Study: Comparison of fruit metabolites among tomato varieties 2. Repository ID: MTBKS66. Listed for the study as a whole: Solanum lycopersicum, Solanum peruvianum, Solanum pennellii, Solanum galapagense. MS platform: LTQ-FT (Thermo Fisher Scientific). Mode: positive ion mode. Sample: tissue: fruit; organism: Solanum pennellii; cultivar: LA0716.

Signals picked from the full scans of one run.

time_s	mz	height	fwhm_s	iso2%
1724	380.032	1.3e5	61	-
1726	236.184	6.5e4	18	-
1726	331.175	2.0e4	10	-
1730	645.291	1.4e4	8	-
1731	288.290	2.7e4	8	-
1735	236.184	6.1e4	16	-
1735	381.035	2.4e4	58	-
1738	1327.748	1.9e4	11	-
1738	359.748	1.2e4	97	-
1740	996.064	1.8e4	13	-
1740	1328.082	1.2e4	13	-
1742	249.206	3.4e4	62	-
1744	378.039	3.4e4	25	-
1744	403.196	1.7e4	10	-
1744	995.812	1.6e4	13	-
1746	382.029	1.5e4	26	-
1748	142.097	6.8e4	63	-
1750	377.041	7.6e4	21	-
1750	236.184	6.2e4	14	-
1750	801.390	3.7e4	35	-
1750	810.883	1.4e4	22	-
1750	493.207	1.3e4	10	-
1752	244.191	1.2e5	8	-
1752	783.379	1.7e4	31	-
1752	540.938	1.4e4	10	-
1754	142.098	1.2e4	41	-
1758	198.185	1.6e4	83	-
1767	1086.109	5.1e4	20	-
1767	627.337	3.3e4	18	-
1767	609.327	2.0e4	13	-
1769	1086.860	4.3e4	23	-
1769	1085.857	2.0e4	18	-
1771	1086.359	7.3e4	18	-
1776	379.038	8.1e4	38	-
1776	142.098	7.0e4	16	-
1776	378.040	3.5e4	14	-
1776	1025.590	3.1e4	29	-
1776	198.185	1.3e4	14	-
1780	1024.837	5.2e4	34	-
1780	1024.586	2.6e4	25	-
